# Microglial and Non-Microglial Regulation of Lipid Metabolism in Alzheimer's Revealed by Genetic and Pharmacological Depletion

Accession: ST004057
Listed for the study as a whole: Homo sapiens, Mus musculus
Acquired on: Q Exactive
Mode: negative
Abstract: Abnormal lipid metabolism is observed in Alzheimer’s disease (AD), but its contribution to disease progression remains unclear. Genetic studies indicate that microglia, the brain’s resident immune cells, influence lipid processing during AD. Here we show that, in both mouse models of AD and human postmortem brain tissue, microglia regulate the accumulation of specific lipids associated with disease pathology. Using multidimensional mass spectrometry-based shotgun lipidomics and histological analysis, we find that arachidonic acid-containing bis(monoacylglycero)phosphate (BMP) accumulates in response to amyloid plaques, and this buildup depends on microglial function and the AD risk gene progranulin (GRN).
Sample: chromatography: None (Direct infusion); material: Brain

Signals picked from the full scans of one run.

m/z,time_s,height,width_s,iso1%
908.635,196,1.7e4,5,-
848.589,196,1.6e4,2,-
876.583,196,1.4e4,6,-
781.514,196,1.4e4,3,-
792.564,196,1.3e4,5,-
754.493,196,1.1e4,3,-
800.562,196,1.0e4,7,-
902.634,196,9.7e3,4,-
898.506,196,9.3e3,9,-
530.371,196,9.3e3,8,-
911.463,196,8.7e3,4,-
599.317,196,7.5e3,5,-
535.192,197,6.7e3,3,-
735.550,199,6.2e3,4,-
859.622,200,1.1e4,4,-
523.192,200,8.4e3,15,-
814.512,200,7.7e3,4,-
779.477,200,7.7e3,6,-
751.425,200,7.1e3,6,-
851.609,200,7.0e3,5,-
895.577,200,6.8e3,8,-
613.420,200,6.5e3,10,-
556.314,200,6.5e3,7,-
625.317,200,6.1e3,5,-
537.244,200,8.6e3,18,-
582.294,200,6.8e3,7,-
772.581,200,6.0e3,6,-
795.593,200,5.4e3,5,-
765.537,201,6.2e3,4,-
747.431,201,5.8e3,4,-
870.618,201,5.6e3,8,-
659.547,201,8.1e3,23,-
529.459,201,6.2e3,5,-
838.366,201,5.4e3,12,-
895.485,202,4.8e3,2,-
511.228,202,5.6e3,3,-
565.239,202,5.2e3,5,-
521.249,202,4.8e3,3,-
911.463,202,4.3e3,3,-
551.223,203,6.2e3,6,-
533.249,203,3.8e3,5,-
904.594,204,4.7e3,5,-
820.929,204,8.3e4,2,-
886.840,204,8.2e4,2,-
986.912,204,8.2e4,2,-
509.373,204,7.5e4,2,-
954.923,204,7.3e4,2,-
854.930,204,6.5e4,2,-
754.937,204,6.0e4,2,-
654.944,204,4.4e4,3,-
720.936,204,4.3e4,3,-
920.842,204,4.2e4,2,-
934.938,204,4.0e4,2,-
886.919,204,3.8e4,4,-
870.925,204,3.6e4,3,-
829.512,204,3.1e4,10,-
970.917,204,3.1e4,3,-
544.314,204,2.7e4,4,-
992.919,204,2.7e4,2,-
814.549,204,2.6e4,5,46
968.939,204,2.6e4,2,-
852.838,204,2.6e4,5,-
881.514,204,2.4e4,9,-
892.925,204,2.4e4,3,-
904.927,204,2.3e4,2,-
737.505,204,2.2e4,2,-
511.370,204,2.1e4,2,-
864.565,204,1.9e4,5,-
682.474,204,1.9e4,2,-
525.278,204,1.7e4,2,-
976.925,204,1.5e4,5,-
975.917,204,1.5e4,2,-
861.545,204,1.5e4,7,-
866.499,204,1.5e4,3,-
880.608,204,1.4e4,6,-
654.556,204,1.2e4,17,-
505.218,204,1.1e4,17,-
641.525,204,1.0e4,3,-
851.589,204,1.0e4,3,-
752.556,204,1.0e4,9,-
718.532,204,9.7e3,5,-
553.240,204,9.7e3,25,-
851.493,204,9.3e3,8,-
898.505,204,8.9e3,5,-
877.669,204,8.8e3,4,-
768.455,204,8.8e3,9,-
856.496,205,1.0e4,4,-
505.145,205,4.4e3,3,-
824.526,206,4.8e3,3,-
522.962,206,4.7e3,3,-
892.925,208,2.4e4,6,-
926.929,208,2.0e4,5,-
530.372,208,7.1e3,3,-
511.228,208,7.5e3,5,-
509.249,208,5.9e3,10,-
953.835,209,1.7e4,6,-
683.467,209,1.1e4,7,-
809.587,209,1.1e4,10,-
858.654,209,9.8e3,9,-
665.312,209,9.4e3,14,-
819.571,209,7.6e3,4,-
760.582,209,7.1e3,3,-
877.529,209,6.1e3,4,-
716.520,209,4.4e4,6,-
817.612,209,1.6e4,6,-
850.567,209,1.2e4,6,-
782.526,209,1.1e4,5,-
758.566,209,7.9e3,5,-
986.912,210,7.3e4,4,-
581.431,210,6.7e4,3,37
854.930,210,6.4e4,2,-
954.923,210,5.8e4,4,24
820.929,210,5.5e4,2,-
629.488,210,5.4e4,3,38
657.520,210,5.3e4,3,40
631.504,210,5.3e4,3,43
886.840,210,5.0e4,6,-
679.503,210,4.5e4,4,-
524.275,210,4.0e4,6,-
654.944,210,3.9e4,4,-
725.449,210,3.7e4,10,-
870.925,210,3.5e4,6,-
720.936,210,3.1e4,5,-
992.919,210,2.9e4,3,-
970.916,210,2.8e4,4,-
934.938,210,2.6e4,6,-
577.448,210,2.5e4,4,-
642.943,210,2.5e4,4,-
968.940,210,2.4e4,5,-
875.924,210,2.4e4,5,-
704.941,210,2.4e4,6,-
904.926,210,2.4e4,6,-
792.933,210,2.3e4,5,-
942.922,210,2.3e4,5,-
818.543,210,2.3e4,6,-
804.934,210,2.2e4,6,-
603.473,210,2.2e4,5,-
692.939,210,2.1e4,5,-
822.537,210,2.1e4,7,-
530.299,210,2.0e4,6,-
763.522,210,2.0e4,3,-
775.931,210,1.8e4,5,-
861.592,210,1.8e4,6,-
521.213,210,1.6e4,11,-
786.847,210,1.6e4,7,-
788.940,210,1.6e4,4,-
936.915,210,1.6e4,7,-
751.425,210,1.5e4,5,-
740.497,210,1.5e4,6,-
539.223,210,1.4e4,3,-
662.535,210,1.4e4,5,-
801.499,210,1.4e4,6,-
685.587,210,1.3e4,4,-
543.375,210,1.3e4,3,-
519.197,210,1.2e4,7,-
946.578,210,1.2e4,6,-
505.203,210,1.1e4,5,-
856.515,210,1.1e4,6,-
855.520,210,9.7e3,8,-
911.463,210,9.6e3,10,-
872.515,210,9.5e3,3,-
747.431,210,9.5e3,2,-
533.176,210,9.3e3,9,-
820.602,210,9.3e3,12,-
904.513,210,9.2e3,6,-
659.547,210,7.7e3,14,-
787.526,211,4.4e4,6,-
780.513,211,2.8e4,7,-
554.951,211,2.4e4,6,-
808.584,211,2.0e4,6,-
790.593,211,1.8e4,5,-
770.932,211,1.7e4,4,-
825.928,211,1.5e4,7,-
834.575,211,1.4e4,12,-
752.556,211,1.3e4,2,-
807.569,211,1.2e4,5,-
521.176,211,1.0e4,3,-
898.484,211,9.8e3,28,-
942.804,211,9.3e3,19,-
830.624,211,8.7e3,5,-
874.604,211,8.3e3,4,-
576.283,211,8.3e3,10,-
754.937,212,3.5e4,2,-
987.837,212,3.2e4,6,-
886.919,212,2.8e4,5,-
920.842,212,2.8e4,4,-
817.575,212,1.6e4,10,-
759.488,212,1.3e4,3,-
765.536,212,1.1e4,3,-
833.502,212,9.2e3,6,-
851.608,212,7.5e3,6,-
795.591,212,7.3e3,5,-
849.593,212,6.1e3,10,-
813.517,212,1.5e4,6,-
754.493,212,7.8e3,4,-
823.539,212,7.5e3,4,-
527.231,212,6.7e3,4,-
521.197,212,6.4e3,7,-
950.441,212,6.4e3,8,-
627.528,212,6.1e3,8,-
